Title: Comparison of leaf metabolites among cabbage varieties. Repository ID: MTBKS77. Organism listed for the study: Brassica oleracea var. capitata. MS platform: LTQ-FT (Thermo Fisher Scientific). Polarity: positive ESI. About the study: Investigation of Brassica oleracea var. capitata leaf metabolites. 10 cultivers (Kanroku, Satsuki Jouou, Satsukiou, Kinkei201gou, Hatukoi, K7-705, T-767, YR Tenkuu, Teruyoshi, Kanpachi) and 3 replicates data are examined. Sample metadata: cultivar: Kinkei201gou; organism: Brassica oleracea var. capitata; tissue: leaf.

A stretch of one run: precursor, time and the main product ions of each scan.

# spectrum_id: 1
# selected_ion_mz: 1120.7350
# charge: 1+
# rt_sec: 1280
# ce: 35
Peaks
989.9904:1000;
1093.5342:387;
653.4542:302;
1094.1990:270;
829.0543:270;
790.3872:269;
912.3790:248;
801.1155:222;
747.4134:203;
795.7030:187;
1084.4629:187;
863.5300:174;
1008.2012:171;
1010.7698:153

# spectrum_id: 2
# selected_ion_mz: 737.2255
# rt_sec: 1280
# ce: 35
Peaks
369.0233:1000;
207.1243:141;
351.1633:97;
703.5816:43;
693.2560:38;
680.2054:26;
565.0568:25;
717.3823:21;
602.3267:20;
371.3585:17;
622.0397:17;
521.5245:16;
718.3342:15;
225.0048:15

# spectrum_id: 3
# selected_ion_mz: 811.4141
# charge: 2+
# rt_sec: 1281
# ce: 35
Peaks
736.6462:1000;
680.1545:504;
737.5810:247;
722.6922:134;
1164.5171:131;
1165.5510:128;
788.5621:128;
666.1313:121;
680.9831:119;
787.8885:80;
1222.6080:74;
1065.4792:70;
793.1570:70;
801.9329:70

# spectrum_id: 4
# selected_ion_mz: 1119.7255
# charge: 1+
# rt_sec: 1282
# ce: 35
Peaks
1098.5737:1000;
1073.8276:516;
1077.6685:417;
835.4888:392;
1100.9934:341;
1079.4390:311;
737.3467:267;
996.1987:223;
892.7462:160;
864.6788:157;
945.5343:126;
1044.3257:110;
1071.5083:105;
755.5331:100

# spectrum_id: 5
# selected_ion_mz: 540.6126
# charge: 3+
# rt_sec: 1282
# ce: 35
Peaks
736.3777:1000;
525.1731:815;
679.6655:798;
523.2407:680;
462.6183:558;
272.2133:508;
513.5045:390;
628.2940:341;
728.0482:242;
344.1394:224;
327.3381:193;
334.1843:185;
274.2327:177;
169.3215:110

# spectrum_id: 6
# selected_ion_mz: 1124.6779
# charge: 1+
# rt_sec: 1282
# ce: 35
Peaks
1065.6338:1000;
1066.6106:961;
1106.6697:269;
1105.6479:217;
994.6140:80;
995.6599:64;
1037.5991:43;
1038.6123:38;
1095.6016:35;
1096.5737:34;
863.4851:25;
1067.3464:18;
864.5867:18;
1061.7612:17

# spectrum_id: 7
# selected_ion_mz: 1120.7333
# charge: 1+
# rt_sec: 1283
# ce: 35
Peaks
1079.7233:1000;
1084.4353:779;
461.2430:745;
992.3922:713;
1093.6143:682;
964.6870:669;
990.0205:650;
878.8328:648;
802.5111:590;
604.3622:552;
879.4772:549;
994.6017:525;
1015.7488:520;
1010.6061:479

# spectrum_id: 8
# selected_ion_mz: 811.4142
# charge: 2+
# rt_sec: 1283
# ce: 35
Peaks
736.6277:1000;
680.5165:319;
679.7781:250;
737.5508:154;
1164.5187:138;
1165.5962:134;
788.5477:126;
666.1116:116;
723.0436:94;
787.8683:72;
722.3819:69;
1221.5891:61;
793.9551:58;
801.7322:55

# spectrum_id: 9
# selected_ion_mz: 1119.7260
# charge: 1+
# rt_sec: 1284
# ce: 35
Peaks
1035.7354:1000;
909.4354:425;
1001.1890:342;
800.3622:308;
989.3872:235;
1102.2996:118;
668.5862:101;
704.6102:101

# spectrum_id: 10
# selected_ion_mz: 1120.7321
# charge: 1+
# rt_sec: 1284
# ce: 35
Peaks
990.0848:1000;
1093.6272:641;
889.7318:605;
1039.2646:491;
814.5245:381;
765.9749:362;
878.0736:359;
964.5922:352;
1103.5074:308;
945.5878:292;
1076.2700:286;
620.9283:261;
1056.2516:239;
691.9586:227

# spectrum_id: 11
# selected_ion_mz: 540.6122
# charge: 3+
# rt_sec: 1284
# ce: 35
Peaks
736.9670:1000;
736.2713:753;
491.7559:247;
523.1489:228;
491.1368:208;
525.8538:188;
529.5302:168;
679.8338:137;
812.3600:131;
443.0245:130;
396.8706:123;
209.1514:94;
512.0978:76;
476.9283:68

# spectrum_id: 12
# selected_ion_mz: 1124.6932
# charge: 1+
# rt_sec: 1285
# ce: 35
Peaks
1066.6476:1000;
1065.7069:625;
1106.6882:244;
1105.6741:129;
995.5913:65;
994.5798:45;
1038.6659:39;
1096.7806:29;
864.5784:25;
1095.7937:24;
1067.5688:22;
1037.6663:21;
1062.7389:17;
899.4987:15

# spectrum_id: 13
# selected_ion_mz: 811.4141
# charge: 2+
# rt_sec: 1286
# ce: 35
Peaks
736.7009:1000;
680.1841:487;
737.4418:266;
788.6738:213;
1165.5564:154;
681.0322:135;
723.0089:128;
1164.5408:113;
666.2949:88;
1066.5258:83;
794.0545:74;
1065.4089:65;
1222.6388:55;
722.3289:52

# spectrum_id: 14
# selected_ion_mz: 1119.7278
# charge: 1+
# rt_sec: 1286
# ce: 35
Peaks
895.2378:1000;
1091.4879:657;
1086.9459:592;
733.6802:413;
933.3051:324;
677.0999:288;
1083.1028:264;
802.7838:238;
516.0417:230;
556.0609:178;
911.5945:148;
485.5809:140;
986.0449:108;
394.3538:102

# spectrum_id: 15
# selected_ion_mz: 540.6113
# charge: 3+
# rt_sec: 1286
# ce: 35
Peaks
218.8960:1000;
491.2917:809;
377.8733:798;
582.8204:693;
318.8710:555;
703.5852:553;
522.0931:538;
519.0128:494;
459.4014:492;
370.0966:406;
362.2500:384;
458.2881:342;
309.9922:330;
189.1692:322

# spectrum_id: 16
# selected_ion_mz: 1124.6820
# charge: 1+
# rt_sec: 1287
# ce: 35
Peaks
1065.6812:1000;
1066.6221:873;
1106.6556:232;
1105.6582:224;
994.5903:77;
995.5879:62;
1037.6804:40;
1096.6462:37;
1038.6322:33;
1095.6345:33;
863.5665:28;
864.5624:23;
898.4723:16;
1062.8298:15

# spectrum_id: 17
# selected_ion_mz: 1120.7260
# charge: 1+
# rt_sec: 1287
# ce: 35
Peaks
621.6333:1000;
989.4172:854;
1010.7555:842;
877.6747:640;
1093.4457:558;
890.1255:549;
529.4634:525;
930.7159:427;
879.5670:421;
958.7926:416;
677.8663:399;
1056.1772:385;
957.8147:376;
574.8411:366

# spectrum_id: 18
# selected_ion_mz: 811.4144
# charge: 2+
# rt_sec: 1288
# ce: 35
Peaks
736.6296:1000;
680.0891:471;
737.5335:148;
1164.5903:146;
788.5346:127;
666.0778:125;
1165.5709:105;
722.6926:92;
787.8185:83;
680.9896:82;
1065.5011:71;
801.7432:67;
1066.5002:60;
1222.5442:53

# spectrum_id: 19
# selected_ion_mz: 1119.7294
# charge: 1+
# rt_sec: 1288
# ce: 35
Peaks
1078.7288:1000;
941.1193:262;
785.7563:228;
617.4067:225;
1101.2756:149;
1085.6461:124;
733.6932:118;
886.5833:117;
895.1807:109;
1035.4829:92;
907.2137:85;
1029.0171:84;
1080.5005:65;
707.2878:52

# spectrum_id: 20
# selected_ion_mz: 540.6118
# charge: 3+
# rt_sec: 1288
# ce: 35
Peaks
219.1208:1000;
683.1609:351;
736.3731:326;
469.9728:292;
264.9846:290;
512.2181:288;
174.0950:217;
416.4966:174;
237.0896:165;
335.7495:142;
512.9841:128;
377.8120:119;
362.2275:119;
622.9260:113

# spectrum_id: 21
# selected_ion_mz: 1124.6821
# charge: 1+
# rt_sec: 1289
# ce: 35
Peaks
1065.6299:1000;
1066.5975:981;
1106.6448:247;
1105.6062:213;
994.5188:78;
995.6653:55;
1096.8097:39;
1037.5798:37;
1095.7396:35;
1038.7395:31;
1067.4886:27;
863.5442:27;
864.5170:21;
1062.8032:18

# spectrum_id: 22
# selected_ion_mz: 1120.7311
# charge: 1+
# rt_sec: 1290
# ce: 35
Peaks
1093.6122:1000;
1101.8002:809;
1010.2207:771;
1007.6335:484;
989.9501:354;
765.6521:320;
688.6315:297;
890.0018:249;
865.6473:234;
1077.5740:234;
879.4355:214;
994.9990:196;
862.5592:190;
896.4242:188

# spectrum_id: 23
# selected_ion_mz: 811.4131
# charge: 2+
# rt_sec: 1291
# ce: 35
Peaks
736.6821:1000;
680.5278:375;
679.8423:193;
737.4919:161;
666.1951:137;
722.7632:134;
788.5888:132;
1164.5743:131;
1165.5724:103;
794.1738:73;
793.2318:72;
787.8323:64;
1065.5198:62;
1221.6560:54

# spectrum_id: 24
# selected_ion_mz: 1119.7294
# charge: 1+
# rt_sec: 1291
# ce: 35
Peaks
1001.6785:1000;
924.8329:693;
453.4391:668;
876.2781:625;
957.9930:589;
898.0233:549;
841.4220:449;
795.5747:395;
1032.1460:373;
886.2823:328;
609.4374:268;
423.1079:257;
639.3582:140;
564.5541:139

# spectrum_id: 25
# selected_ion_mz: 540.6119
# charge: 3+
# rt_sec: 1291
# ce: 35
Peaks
736.4419:1000;
219.0802:973;
439.9727:530;
399.7064:524;
522.3398:519;
404.7666:386;
471.9353:378;
510.2336:374;
317.2904:327;
509.4306:319;
477.0440:277;
446.7552:262;
174.0732:254;
756.3419:215

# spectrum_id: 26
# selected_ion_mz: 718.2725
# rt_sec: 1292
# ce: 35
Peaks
700.2243:1000;
434.1514:963;
452.1028:942;
470.2455:489;
682.1678:283;
664.2005:230;
416.2135:125;
646.3431:95;
345.0911:87;
313.2253:61;
417.1476:49;
360.3421:39;
628.3010:39;
699.5858:33

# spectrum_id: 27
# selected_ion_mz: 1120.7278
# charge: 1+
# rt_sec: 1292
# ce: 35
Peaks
989.8848:1000;
879.0525:953;
835.8004:764;
949.1208:584;
878.3469:452;
1007.5271:415;
851.6254:410;
1077.7278:331;
994.4698:324;
765.4093:276;
778.2789:271;
649.3873:251;
738.5810:241;
987.6240:222

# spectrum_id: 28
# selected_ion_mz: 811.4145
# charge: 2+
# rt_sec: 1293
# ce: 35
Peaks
736.6062:1000;
680.4854:312;
679.8512:236;
737.4571:176;
788.0773:173;
1164.5525:158;
722.6607:127;
666.1133:125;
1165.5863:108;
1221.6523:76;
1065.5204:67;
793.2202:56;
727.6169:48;
1066.5115:45

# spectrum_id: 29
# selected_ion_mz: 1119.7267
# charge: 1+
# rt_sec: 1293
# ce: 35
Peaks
1054.6276:1000;
990.0001:711;
846.3344:582;
830.4841:538;
762.1565:507;
595.9059:234;
1022.0935:231

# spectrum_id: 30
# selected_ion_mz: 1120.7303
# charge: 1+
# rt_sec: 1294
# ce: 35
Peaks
989.9731:1000;
1093.5552:748;
877.9200:536;
780.6585:451;
1010.2012:436;
863.8344:337;
1007.9803:298;
890.0936:290;
1102.3892:282;
766.3169:268;
982.3271:244;
958.6063:232;
581.9606:211;
879.5458:201

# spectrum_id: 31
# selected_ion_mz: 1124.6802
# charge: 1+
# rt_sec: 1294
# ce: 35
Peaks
1066.6512:1000;
1065.6807:965;
1106.6223:273;
1105.6484:214;
994.5656:86;
995.6228:73;
1096.7571:39;
1095.5978:35;
1038.6113:34;
898.6467:29;
1037.6548:27;
863.4830:19;
1067.7507:19;
864.5757:18

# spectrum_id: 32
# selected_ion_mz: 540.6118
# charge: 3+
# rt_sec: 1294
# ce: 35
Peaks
517.7279:1000;
329.7374:820;
219.2545:725;
531.1301:705;
247.2489:598;
406.4047:593;
377.8669:543;
523.0899:522;
411.2505:491;
522.4667:438;
302.2269:413;
679.4144:373;
482.5398:360;
189.3672:345

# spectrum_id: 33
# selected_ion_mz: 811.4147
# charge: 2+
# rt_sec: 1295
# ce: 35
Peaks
736.6484:1000;
680.5302:308;
679.9232:278;
737.4666:228;
788.2009:178;
1164.5999:145;
722.6452:122;
666.1470:114;
1165.5613:114;
1065.4628:67;
1221.5992:63;
1222.6823:55;
793.1150:48;
793.9892:45

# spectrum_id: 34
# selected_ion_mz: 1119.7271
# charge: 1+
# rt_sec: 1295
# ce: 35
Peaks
491.8646:1000;
868.4673:1000;
907.5587:997;
963.5729:934;
1091.4537:907;
1104.3910:709;
957.0378:621;
341.3864:521;
371.0289:408;
1086.3477:269;
519.3268:205;
450.1769:165

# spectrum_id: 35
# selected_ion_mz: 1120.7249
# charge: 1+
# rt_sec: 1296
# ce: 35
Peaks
1085.2668:1000;
989.8347:334;
1093.7986:299;
777.8766:207;
863.5481:199;
1031.5417:191;
1010.5779:157;
878.1770:144;
895.4486:130;
734.1466:103;
973.2732:100;
790.2851:95;
1007.7246:91;
995.2222:73

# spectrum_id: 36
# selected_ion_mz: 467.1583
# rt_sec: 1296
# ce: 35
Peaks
308.0961:1000;
179.1200:30

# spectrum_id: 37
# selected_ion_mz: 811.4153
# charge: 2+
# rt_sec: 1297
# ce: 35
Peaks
737.0211:1000;
736.3358:577;
680.4919:510;
679.7947:279;
788.1751:247;
1164.5094:215;
1165.5906:178;
666.4377:171;
722.6805:153;
793.6517:117;
665.8167:89;
1065.5016:86;
1221.5791:84;
1066.4711:75

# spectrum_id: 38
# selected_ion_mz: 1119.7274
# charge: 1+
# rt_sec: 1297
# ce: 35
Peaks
1088.0864:1000;
1101.5067:838;
1001.9913:588;
895.4413:535;
877.1646:495;
665.6431:467;
853.1997:407;
572.5470:318;
1089.7434:289;
597.0439:250;
721.4357:244;
626.3137:192;
588.3651:169;
828.6899:156

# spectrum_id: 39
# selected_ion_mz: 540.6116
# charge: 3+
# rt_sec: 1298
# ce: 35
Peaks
467.3327:1000;
736.4955:772;
482.9849:656;
377.7253:642;
522.2567:579;
292.1348:556;
350.7637:505;
481.3436:473;
379.4175:465;
277.5359:439;
441.0599:354;
485.6045:326;
493.9677:324;
448.8945:261

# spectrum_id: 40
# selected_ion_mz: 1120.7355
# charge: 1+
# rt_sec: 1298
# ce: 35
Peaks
990.2042:1000;
1007.6927:457;
890.0571:418;
863.7140:313;
878.1216:296;
897.3866:232;
912.6515:223;
816.2240:214;
966.7201:206;
1046.9213:182;
1060.7198:173;
1062.5107:156;
1076.6575:151;
837.3868:151

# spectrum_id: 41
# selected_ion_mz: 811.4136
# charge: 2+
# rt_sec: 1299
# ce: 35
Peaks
736.6647:1000;
680.1722:478;
737.4916:256;
788.1471:164;
680.9596:134;
722.7631:124;
1164.5367:118;
1165.6118:117;
666.5134:95;
1221.6029:63;
794.0738:62;
788.9785:62;
1222.5894:60;
793.2639:55

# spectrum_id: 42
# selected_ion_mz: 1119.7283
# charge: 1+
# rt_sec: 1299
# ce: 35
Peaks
1101.3153:1000;
1002.4260:645;
897.8430:543;
939.3589:484;
1061.6621:426;
906.2113:420;
1022.7764:304;
1091.5781:288;
792.0552:235;
543.5652:219;
869.5127:163;
972.4122:118

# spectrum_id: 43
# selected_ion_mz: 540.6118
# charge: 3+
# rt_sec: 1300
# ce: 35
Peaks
736.4890:1000;
523.5569:241;
526.2101:206;
459.3115:204;
249.1900:203;
679.7613:200;
578.6887:188;
496.8333:167;
360.9847:165;
341.2657:164;
311.2060:155;
378.1419:142;
350.4455:139;
493.6924:133

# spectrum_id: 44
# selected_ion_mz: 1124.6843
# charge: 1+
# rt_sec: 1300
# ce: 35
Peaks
1066.6492:1000;
1065.6758:823;
1106.6519:250;
1105.6980:192;
995.6963:77;
994.5955:64;
1038.6746:40;
1096.6416:37;
1095.6742:32;
1037.6755:23;
863.5079:23;
864.4858:19;
949.6649:15;
898.6865:14

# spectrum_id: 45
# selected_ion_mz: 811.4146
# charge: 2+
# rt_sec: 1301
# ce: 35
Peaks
736.3619:1000;
737.0482:956;
680.0423:742;
788.1212:276;
1164.5175:242;
722.6611:204;
666.1066:187;
1165.5186:181;
793.5950:129;
681.0026:116;
1065.4739:99;
801.8242:95;
1221.5952:80;
1222.5665:78

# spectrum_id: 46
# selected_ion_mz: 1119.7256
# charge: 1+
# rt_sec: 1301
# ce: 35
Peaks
898.7041:1000;
834.4418:655;
1083.1593:521;
811.5408:421;
1076.7394:399;
692.4868:287;
784.3198:247;
587.7598:207;
586.0579:195;
1101.3518:177;
628.5514:159;
939.3937:77;
776.5692:72;
828.0615:71

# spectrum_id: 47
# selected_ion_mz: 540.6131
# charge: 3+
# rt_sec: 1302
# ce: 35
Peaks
652.7315:1000;
736.3394:913;
468.4455:877;
771.1461:851;
448.3120:824;
438.1635:715;
411.1722:593;
327.2107:574;
825.7254:556;
521.9562:472;
334.8455:470;
180.1116:438;
289.1939:363;
287.2163:316

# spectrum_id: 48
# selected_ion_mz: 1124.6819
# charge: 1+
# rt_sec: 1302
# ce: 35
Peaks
1066.6464:1000;
1065.6656:903;
1106.6201:257;
1105.6040:209;
995.5741:81;
994.5344:66;
1038.7158:40;
1096.6479:40;
1037.6672:31;
1095.5691:28;
863.5531:23;
898.5354:18;
899.6674:17;
864.4796:17

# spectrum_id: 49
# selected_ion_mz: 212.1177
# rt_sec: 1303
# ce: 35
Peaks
119.0880:1000;
195.1521:909;
94.0882:864

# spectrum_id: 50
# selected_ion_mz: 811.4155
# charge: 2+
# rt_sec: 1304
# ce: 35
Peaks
736.5786:1000;
680.0937:440;
788.0919:171;
737.3846:148;
1164.5156:144;
666.0862:111;
1165.4996:94;
722.6688:93;
680.9609:83;
801.6980:61;
793.6650:60;
1221.6150:56;
1065.4403:52;
1066.4497:47

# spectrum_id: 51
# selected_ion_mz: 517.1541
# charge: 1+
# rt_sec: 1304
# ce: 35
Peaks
355.0842:1000;
193.1243:978;
337.1305:269;
160.9478:78;
210.9983:30;
277.0144:25;
499.1356:13;
330.3419:10

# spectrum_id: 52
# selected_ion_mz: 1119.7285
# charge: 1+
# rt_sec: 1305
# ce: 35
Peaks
749.0059:1000;
1086.2385:790;
747.4202:779;
957.3904:685;
1083.4829:381;
834.5031:361;
625.4088:244;
895.0516:225;
1089.6554:206

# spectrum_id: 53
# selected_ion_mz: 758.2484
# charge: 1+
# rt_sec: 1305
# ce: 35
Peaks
667.8414:1000;
516.8503:738;
503.1678:346;
690.6293:308;
428.6928:300;
653.4092:294;
550.5016:280;
696.0696:273;
610.8989:263;
511.3777:255;
660.5094:255;
355.0930:248;
280.8682:237;
403.2150:221

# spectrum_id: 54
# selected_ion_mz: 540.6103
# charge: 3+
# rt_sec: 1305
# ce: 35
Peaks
736.4065:1000;
522.4437:976;
510.3251:522;
523.4056:511;
377.9609:490;
526.6522:472;
773.5922:467;
753.1973:352;
360.9606:351;
498.3090:347;
386.8197:329;
461.3505:328;
459.4975:324;
1221.8546:319

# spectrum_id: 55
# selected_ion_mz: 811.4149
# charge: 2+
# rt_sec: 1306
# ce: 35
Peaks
736.6679:1000;
680.5482:308;
679.8907:290;
788.2076:213;
737.6067:191;
1164.5245:127;
722.6608:125;
1165.5719:122;
666.2162:118;
793.1771:85;
801.9579:66;
1065.5415:59;
794.1865:53;
1221.5168:51

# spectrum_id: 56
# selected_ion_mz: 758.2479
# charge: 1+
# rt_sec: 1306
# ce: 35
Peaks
281.2957:1000;
735.6175:905;
341.1221:680;
355.0684:611;
517.0925:579;
433.3625:516;
722.5196:484;
657.6382:484;
736.5098:453;
463.1432:429;
743.8802:343;
742.7602:339;
406.4305:312;
596.2712:295

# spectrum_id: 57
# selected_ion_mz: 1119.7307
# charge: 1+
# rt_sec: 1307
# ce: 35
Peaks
921.1501:1000;
810.1082:741;
980.8723:518;
990.4731:319

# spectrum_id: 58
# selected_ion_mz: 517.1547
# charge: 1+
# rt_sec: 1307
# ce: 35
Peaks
193.0971:1000;
355.1019:958;
337.1011:224;
161.1585:61;
277.1351:20;
211.0619:17;
319.0150:16

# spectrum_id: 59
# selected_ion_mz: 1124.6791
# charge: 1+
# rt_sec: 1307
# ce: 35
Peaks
1066.6228:1000;
1065.6460:846;
1106.6589:237;
1105.6989:210;
995.6851:69;
994.5602:56;
1096.6067:34;
1095.6201:33;
1038.6396:33;
1037.6497:32;
863.3943:23;
898.6200:22;
1067.5841:18;
864.5350:16

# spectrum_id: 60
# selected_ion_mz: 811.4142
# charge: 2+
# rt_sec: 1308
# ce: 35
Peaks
737.0359:1000;
736.2680:583;
680.5173:539;
679.8773:244;
788.1812:207;
722.7100:202;
1164.5291:168;
1165.5991:168;
666.1285:163;
793.6921:115;
1065.4657:73;
1221.6368:73;
788.9251:65;
1066.5288:62

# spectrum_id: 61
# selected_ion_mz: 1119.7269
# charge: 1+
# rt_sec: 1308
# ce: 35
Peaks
939.4589:1000;
1065.2076:302;
1100.9595:289;
666.2375:169;
1087.0962:164;
666.8921:131;
846.4313:131;
962.8346:123;
956.9337:122;
990.3865:107;
1092.8318:94;
903.4473:80;
879.4613:79

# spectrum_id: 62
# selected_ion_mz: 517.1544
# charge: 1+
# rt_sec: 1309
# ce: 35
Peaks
193.1290:1000;
355.1213:932;
337.1362:204;
161.1432:77;
499.1802:17;
500.2197:13;
435.9966:13;
320.1638:13;
471.2054:11;
211.2505:11;
372.0870:10

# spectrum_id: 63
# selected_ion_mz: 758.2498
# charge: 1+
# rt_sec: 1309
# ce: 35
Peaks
740.5629:1000;
281.0227:944;
573.3439:888;
739.7305:753;
341.1132:605;
516.8861:506;
679.1613:450;
265.2869:424;
543.2051:375;
712.8744:354;
641.5339:332;
506.2399:303;
643.0361:294;
379.1862:273

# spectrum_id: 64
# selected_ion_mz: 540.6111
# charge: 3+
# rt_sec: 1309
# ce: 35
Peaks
509.0765:1000;
518.7326:910;
483.0475:765;
508.4395:747;
387.0247:681;
826.9283:524;
522.9999:508;
397.2029:482;
487.3576:453;
309.8539:342;
355.4449:340;
342.2114:339;
514.7485:325;
919.5302:321

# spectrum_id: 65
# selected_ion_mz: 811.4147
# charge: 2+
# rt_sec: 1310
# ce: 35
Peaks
736.6163:1000;
680.5123:296;
679.7604:271;
737.4774:221;
788.1786:203;
1164.5681:150;
666.0708:123;
722.7534:120;
1165.5676:109;
1065.4966:71;
801.7647:70;
793.2827:63;
1066.4546:57;
1221.6425:54

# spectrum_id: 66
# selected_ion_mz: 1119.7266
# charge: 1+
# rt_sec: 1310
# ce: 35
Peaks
1085.2482:1000;
1090.2478:271;
1083.5889:242;
424.8491:228;
1024.9712:226;
1068.9165:178;
1077.9641:135;
825.3121:102;
766.3171:97;
723.1680:69;
582.2188:65;
1101.7488:57

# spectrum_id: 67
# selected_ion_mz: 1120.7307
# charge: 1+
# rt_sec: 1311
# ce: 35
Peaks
989.9563:1000;
894.9569:378;
879.7174:315;
782.3362:274;
829.2026:270;
948.7357:248;
1072.5682:229;
994.4557:226;
1007.7351:226;
914.8203:204;
670.4413:165;
1093.5856:162;
958.4429:153;
877.9440:147

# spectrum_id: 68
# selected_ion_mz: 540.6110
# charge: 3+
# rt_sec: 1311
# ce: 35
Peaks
522.6330:1000;
496.3344:749;
428.2525:690;
520.0467:601;
835.5681:554;
482.9752:417;
411.3652:416;
412.7209:366;
275.0074:360;
353.2153:341;
458.9639:330;
523.2978:291;
494.5696:289;
283.1940:280

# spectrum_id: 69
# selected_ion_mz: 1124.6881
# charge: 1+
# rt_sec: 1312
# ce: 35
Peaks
1066.6567:1000;
1065.6542:909;
1106.6750:252;
1105.6401:199;
995.5347:82;
994.5726:63;
1096.6671:45;
1095.6208:42;
1038.7527:40;
864.5868:26;
1037.6478:25;
863.4984:23;
898.6227:19;
948.7522:15

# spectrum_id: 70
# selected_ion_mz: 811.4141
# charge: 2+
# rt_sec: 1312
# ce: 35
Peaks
736.7150:1000;
680.5602:340;
679.9518:260;
737.6330:207;
1165.5817:172;
788.1840:165;
722.7550:149;
1164.5371:141;
666.2299:134;
788.9632:76;
728.2044:67;
1222.5931:67;
793.6796:63;
1066.4884:58

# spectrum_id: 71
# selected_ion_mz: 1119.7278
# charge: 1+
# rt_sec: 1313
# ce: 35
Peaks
1086.6576:1000;
841.4592:453;
978.8862:220;
1101.1929:174;
726.4592:118;
626.4980:107

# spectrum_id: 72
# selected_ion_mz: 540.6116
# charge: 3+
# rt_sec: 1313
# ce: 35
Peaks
736.4202:1000;
622.3583:866;
339.2695:516;
497.3459:401;
526.0334:387;
506.8615:381;
522.1942:306;
466.9802:290;
288.5170:268;
327.3362:243;
378.7097:231;
398.2288:221;
627.3924:202;
198.6141:196

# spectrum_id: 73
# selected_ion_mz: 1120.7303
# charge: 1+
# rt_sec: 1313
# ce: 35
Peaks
990.0558:1000;
1094.0800:375;
1079.0377:364;
958.2166:288;
964.6229:283;
810.7849:234;
778.0938:230;
889.8209:223;
637.2123:204;
886.1455:192;
1010.7288:188;
796.1134:162;
1080.4479:162;
939.6635:162

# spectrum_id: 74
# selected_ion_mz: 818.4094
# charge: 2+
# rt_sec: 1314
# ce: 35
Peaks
786.3461:1000;
679.9932:842;
736.3238:713;
1164.4641:675;
778.1694:648;
786.9570:605;
736.9377:430;
801.2392:304;
1165.6587:262;
1221.5444:254;
666.0766:253;
1065.4860:233;
777.4315:218;
994.4217:180

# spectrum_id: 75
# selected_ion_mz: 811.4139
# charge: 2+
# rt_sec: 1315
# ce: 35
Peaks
736.5741:1000;
680.1140:506;
788.0612:191;
737.3569:180;
1164.5627:173;
722.6790:137;
666.0655:119;
1165.5519:98;
680.9136:88;
793.1889:85;
1065.4708:64;
1221.5398:61;
801.7597:60;
793.9020:52

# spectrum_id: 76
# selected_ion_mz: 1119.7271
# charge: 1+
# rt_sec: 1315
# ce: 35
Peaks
905.0101:1000;
623.8042:867;
1101.1753:644;
1008.3218:361;
766.5503:301;
867.3486:293;
1021.7798:274;
795.6451:224;
877.4403:217;
934.7646:198;
1084.4836:169;
988.1119:167;
752.9957:69

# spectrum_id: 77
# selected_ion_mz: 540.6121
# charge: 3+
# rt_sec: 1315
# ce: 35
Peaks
736.4481:1000;
523.2031:653;
361.3561:503;
439.2278:438;
681.5723:396;
309.9283:366;
427.4586:340;
303.8877:321;
273.2821:314;
325.1206:295;
496.2211:257;
1065.3186:235;
505.5357:225;
371.4247:222

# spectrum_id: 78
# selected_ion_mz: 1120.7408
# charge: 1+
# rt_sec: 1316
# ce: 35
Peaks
989.9033:1000;
966.6295:439;
765.4096:312;
1102.4576:302;
994.5681:269;
964.5170:212;
750.4221:194;
890.2010:185;
751.4630:152;
1093.8022:152;
678.1284:125;
1010.6278:120;
671.2936:101;
1093.0889:92

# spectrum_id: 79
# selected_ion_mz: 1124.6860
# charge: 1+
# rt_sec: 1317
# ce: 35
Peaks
1065.7039:1000;
1066.6453:962;
1105.6798:243;
1106.6626:238;
994.6104:80;
995.6165:73;
1096.6394:39;
1038.6376:35;
1095.6642:33;
1037.7068:32;
863.5403:22;
864.5745:17;
1062.8386:16;
949.5599:16

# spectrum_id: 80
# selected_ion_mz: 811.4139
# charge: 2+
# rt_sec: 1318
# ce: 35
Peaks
736.5984:1000;
680.1160:533;
737.4734:199;
788.0944:163;
1164.5889:149;
666.0878:121;
722.7601:108;
1165.6002:102;
793.1555:70;
680.9980:69;
1065.5135:63;
802.0491:53;
788.9476:50;
1222.6147:50

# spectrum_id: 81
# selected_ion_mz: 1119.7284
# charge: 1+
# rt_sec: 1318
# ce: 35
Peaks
963.8861:1000;
1069.0835:584;
746.2232:516;
649.0255:489;
775.9303:427;
799.5464:399;
668.4000:317;
800.5349:249;
410.2414:227

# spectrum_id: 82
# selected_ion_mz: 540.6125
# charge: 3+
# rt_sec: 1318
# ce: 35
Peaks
736.1863:1000;
476.3454:595;
394.4895:400;
494.1009:324;
378.0898:304;
622.7399:281;
427.2656:277;
508.1443:273;
400.1763:253;
506.4528:249;
353.0569:233;
522.8741:232;
808.4958:220;
871.9437:194

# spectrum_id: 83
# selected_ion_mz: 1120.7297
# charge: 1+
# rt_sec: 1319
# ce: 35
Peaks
1093.5974:1000;
1102.4351:931;
869.8398:834;
966.6276:441;
964.7621:424;
879.3817:395;
990.1840:373;
1054.2964:370;
836.7124:368;
778.1318:305;
889.8373:277;
882.6069:261;
604.8708:260;
670.4633:260

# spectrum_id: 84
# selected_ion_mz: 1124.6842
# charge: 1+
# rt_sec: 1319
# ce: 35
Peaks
1066.6375:1000;
1065.6337:638;
1106.6637:236;
1105.6631:160;
995.6173:66;
994.5776:54;
1096.5708:33;
1038.7715:31;
1037.7568:27;
1095.6694:27;
1062.7092:23;
864.5518:16;
863.5319:16;
899.5994:13

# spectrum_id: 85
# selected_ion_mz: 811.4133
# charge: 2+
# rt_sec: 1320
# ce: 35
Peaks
736.5960:1000;
680.4738:308;
679.8127:230;
737.5574:200;
1164.5735:165;
788.1124:153;
722.5782:138;
666.0814:129;
793.4778:118;
1165.5380:111;
1065.4266:65;
789.0131:60;
727.7794:52;
1221.5854:50

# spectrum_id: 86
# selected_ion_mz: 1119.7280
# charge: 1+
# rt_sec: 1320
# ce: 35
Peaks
942.0645:1000;
1067.1167:632;
902.0739:601;
1082.9945:351;
828.5300:323;
627.3706:285;
1062.6536:282;
667.6318:228;
1092.9583:186;
1008.5023:134

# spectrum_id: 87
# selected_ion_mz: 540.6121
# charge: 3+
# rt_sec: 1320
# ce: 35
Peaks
736.3712:1000;
530.8769:951;
523.1996:833;
568.1413:760;
558.4783:558;
341.3928:540;
522.2667:501;
478.6512:471;
1065.8811:448;
491.1997:442;
820.5425:396;
497.3270:344;
439.2604:331;
464.1262:299

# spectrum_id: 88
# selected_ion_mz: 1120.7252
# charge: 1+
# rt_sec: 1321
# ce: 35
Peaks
1093.6199:1000;
990.0525:805;
879.3792:373;
768.4699:287;
953.7401:220;
798.5591:212;
739.3911:204;
1077.9296:177;
806.4712:175;
545.4241:162;
1063.5427:162;
691.3939:142;
830.1641:136;
858.5089:128

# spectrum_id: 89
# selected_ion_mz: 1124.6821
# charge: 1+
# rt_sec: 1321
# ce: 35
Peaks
1066.6310:1000;
1065.6560:515;
1106.6654:214;
1105.8149:143;
995.5603:69;
1038.7388:52;
994.6052:42;
1096.7775:39;
1037.6011:23;
1095.6938:18;
1062.8136:18;
864.5294:17;
863.4373:17;
899.5931:13

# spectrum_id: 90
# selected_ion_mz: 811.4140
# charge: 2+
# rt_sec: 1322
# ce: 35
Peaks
736.5955:1000;
680.5025:284;
679.8268:229;
737.4832:199;
1164.4685:155;
722.6849:124;
1165.5581:110;
788.4890:92;
665.8839:86;
666.5351:72;
793.1393:71;
1065.4829:67;
1066.5038:62;
1221.6416:61

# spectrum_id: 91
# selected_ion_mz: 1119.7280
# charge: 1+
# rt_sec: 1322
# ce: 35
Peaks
810.3114:1000;
828.1438:831;
1091.7158:718;
985.7382:588;
548.5967:426;
394.1782:279;
722.5368:176;
623.1815:135;
512.8290:116
